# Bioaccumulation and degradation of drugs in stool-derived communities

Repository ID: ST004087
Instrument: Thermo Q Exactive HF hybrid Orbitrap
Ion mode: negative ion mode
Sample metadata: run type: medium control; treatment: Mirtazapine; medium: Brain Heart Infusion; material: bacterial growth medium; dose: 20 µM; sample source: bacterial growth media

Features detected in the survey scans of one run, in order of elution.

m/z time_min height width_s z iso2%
234.044 2.22 5.0e5 2 - -
272.125 2.22 4.8e5 3 - -
360.133 2.22 4.8e5 2 - -
338.128 2.22 4.7e5 2 1 -
166.017 2.22 4.6e5 3 - -
602.331 2.22 4.1e5 2 - -
127.025 2.22 4.0e5 2 - -
116.017 2.22 3.9e5 2 - -
407.113 2.22 3.9e5 2 - -
185.165 2.22 3.7e5 3 - -
183.015 2.22 3.7e5 3 - -
465.194 2.22 3.3e5 2 - -
174.839 2.22 3.0e5 4 - -
319.094 2.22 2.9e5 5 - -
170.833 2.22 2.8e5 3 - -
301.140 2.22 2.6e5 3 - -
146.045 2.22 2.5e5 5 - -
293.091 2.22 2.3e5 2 - -
301.196 2.22 2.3e5 3 - -
651.325 2.22 2.2e5 3 - -
66.283 2.22 2.2e5 3 - -
162.827 2.22 2.2e5 3 - -
134.943 2.22 2.1e5 3 - -
83.529 2.22 2.1e5 3 - -
83.530 2.22 2.1e5 3 - -
415.163 2.22 2.0e5 1 - -
289.141 2.22 2.0e5 3 - -
226.108 2.22 1.9e5 2 - -
315.156 2.22 1.9e5 6 - -
384.169 2.22 1.9e5 2 - -
308.102 2.22 1.8e5 3 - -
368.048 2.22 1.8e5 2 - -
203.799 2.22 1.7e5 5 - -
435.238 2.22 1.6e5 3 - -
551.284 2.22 1.6e5 2 - -
323.125 2.22 1.5e5 3 - -
199.856 2.22 1.5e5 5 - -
74.535 2.22 1.5e5 3 - -
208.934 2.22 1.4e6 4 - -
564.260 2.22 1.1e6 3 1 48
687.420 2.22 7.4e5 3 1 -
132.946 2.22 6.4e5 5 - -
210.931 2.22 6.3e5 2 - -
159.845 2.22 5.5e5 4 - -
230.067 2.22 2.8e5 7 - -
301.070 2.22 2.3e5 3 - -
269.037 2.22 2.3e5 2 - -
407.207 2.22 2.3e5 3 - -
336.134 2.22 2.1e5 2 - -
172.957 2.22 2.0e5 3 - -
374.141 2.22 1.8e5 3 - -
66.284 2.22 1.8e5 3 - -
285.146 2.22 1.8e5 4 - -
270.146 2.22 1.5e5 4 - -
302.066 2.22 1.4e5 3 - -
427.185 2.23 1.5e6 4 - -
153.868 2.23 9.3e5 4 - -
290.139 2.23 8.1e5 2 - -
417.218 2.23 7.6e5 2 - -
453.195 2.23 5.9e5 3 - -
557.332 2.23 5.0e5 3 - -
429.182 2.23 5.0e5 4 - -
174.946 2.23 4.3e5 3 - -
72.942 2.23 3.5e5 3 - -
227.033 2.23 3.3e5 3 - -
328.113 2.23 3.2e5 2 - -
264.099 2.23 3.2e5 3 - -
230.153 2.23 3.1e5 4 - -
261.055 2.23 2.9e5 3 - -
274.141 2.23 2.3e5 3 - -
292.136 2.23 2.3e5 2 - -
219.008 2.23 1.9e5 2 - -
89.969 2.23 1.5e5 2 - -
454.231 2.23 1.3e5 4 - -
134.894 2.24 1.2e6 3 - -
278.087 2.24 7.2e5 4 - -
155.865 2.24 6.8e5 4 - -
368.102 2.24 4.7e5 3 1 32
140.975 2.24 4.0e5 3 - -
372.144 2.24 3.9e5 2 - -
70.945 2.24 3.8e5 4 - -
326.116 2.24 3.8e5 3 - -
87.972 2.24 3.5e5 3 - -
195.976 2.24 3.1e5 3 - -
193.979 2.24 2.0e5 2 - -
115.920 2.24 1.9e5 3 - -
82.971 2.25 1.2e6 3 - -
327.135 2.25 4.9e5 3 - -
332.126 2.25 4.7e5 3 - -
136.891 2.25 3.8e5 3 - -
142.972 2.25 3.7e5 3 - -
123.949 2.25 1.6e5 2 - -
197.973 2.25 1.6e5 2 - -
157.862 2.25 1.6e5 4 - -
329.127 2.25 1.1e6 3 1 27
183.082 2.25 2.6e5 4 - -
200.067 2.26 8.1e5 2 - -
221.024 2.26 6.5e5 2 - -
238.041 2.26 5.9e5 2 - -
170.056 2.26 5.2e5 3 - -
373.177 2.26 4.7e5 2 - -
488.262 2.26 4.6e5 2 - -
215.082 2.26 3.8e5 2 - -
279.099 2.26 3.0e5 3 - -
172.842 2.26 2.2e5 5 - -
154.849 2.26 1.8e5 2 - -
231.044 2.26 1.5e5 3 - -
114.055 2.26 1.4e5 4 - -
330.113 2.27 1.5e6 2 - -
117.018 2.27 1.4e6 5 - -
328.094 2.27 8.4e5 2 - -
527.192 2.27 6.3e5 2 - -
217.030 2.27 5.9e5 5 - -
362.185 2.27 5.7e5 2 - -
370.154 2.27 5.1e5 2 - -
334.178 2.27 5.1e5 3 - -
231.098 2.27 4.9e5 4 - -
320.102 2.27 3.9e5 2 - -
152.002 2.27 3.6e5 2 - -
423.181 2.27 3.4e5 2 - -
228.037 2.27 3.2e5 2 - -
491.215 2.27 3.2e5 2 - -
254.067 2.27 3.2e5 2 - -
239.044 2.27 3.2e5 2 - -
462.246 2.27 3.1e5 2 - -
200.805 2.27 3.0e5 1 - -
483.246 2.27 3.0e5 5 - -
132.867 2.27 3.0e5 2 - -
428.189 2.27 2.8e5 4 - -
212.056 2.27 2.8e5 4 - -
449.181 2.27 2.6e5 2 - -
322.118 2.27 2.3e5 2 - -
221.033 2.27 2.2e5 2 - -
88.003 2.27 2.0e5 6 - -
309.109 2.27 2.0e5 2 - -
265.083 2.27 1.9e5 2 - -
199.108 2.27 1.5e5 2 - -
299.016 2.27 1.5e5 2 - -
364.128 2.27 1.4e5 2 - -
380.141 2.27 1.4e6 1 - -
405.155 2.27 1.3e6 1 - -
286.141 2.27 1.3e6 2 - -
182.031 2.27 1.2e6 5 - -
369.178 2.27 1.1e6 2 1 -
190.018 2.27 1.1e6 2 - -
207.836 2.27 1.1e6 2 - -
205.839 2.27 1.0e6 1 - -
245.114 2.27 9.3e5 2 - -
252.057 2.27 8.9e5 2 - -
366.180 2.27 7.7e5 2 - -
379.148 2.27 7.4e5 1 - -
231.932 2.27 6.2e5 1 - -
300.157 2.27 5.2e5 2 - -
316.151 2.27 4.3e5 5 - -
247.049 2.27 4.2e5 2 - -
158.082 2.27 3.8e5 17 - -
442.231 2.27 3.5e5 2 - -
167.001 2.27 3.3e5 2 - -
257.114 2.27 2.9e5 2 - -
247.076 2.27 2.6e5 2 - -
368.177 2.27 2.6e5 2 - -
180.899 2.27 2.6e5 2 - -
386.157 2.27 2.5e5 1 - -
425.193 2.27 2.5e5 3 - -
245.078 2.27 2.5e5 2 - -
495.206 2.27 2.3e5 2 - -
285.000 2.27 2.2e5 2 - -
134.864 2.27 2.2e5 6 - -
360.178 2.27 2.1e5 7 - -
193.090 2.27 1.7e5 2 - -
137.024 2.27 1.6e5 2 - -
479.264 2.27 1.4e5 2 - -
68.995 2.28 1.0e6 3 - -
215.067 2.28 6.5e5 2 - -
466.231 2.28 5.1e5 2 - -
457.163 2.28 4.7e5 2 - -
239.059 2.28 4.5e5 2 - -
112.040 2.28 2.8e5 2 - -
328.152 2.28 1.6e5 3 - -
105.018 2.28 1.3e5 2 - -
133.050 2.29 1.4e6 2 - -
314.209 2.29 1.2e6 2 - -
279.012 2.29 8.7e5 2 - -
95.807 2.29 3.0e5 2 - -
415.202 2.29 2.7e5 4 - -
95.809 2.29 2.2e5 2 - -
445.129 2.29 1.4e6 2 - -
406.118 2.29 1.4e6 1 - -
238.004 2.29 1.1e6 2 - -
316.140 2.29 8.0e5 1 - -
184.072 2.29 7.5e5 3 1 -
360.977 2.29 6.6e5 2 - -
241.038 2.29 5.9e5 2 - -
551.320 2.29 5.2e5 4 1 -
210.077 2.29 5.1e5 2 - -
208.114 2.29 4.3e5 2 - -
240.001 2.29 3.9e5 1 - -
316.021 2.29 3.3e5 2 - -
249.088 2.29 3.2e5 2 - -
116.050 2.29 3.1e5 2 - -
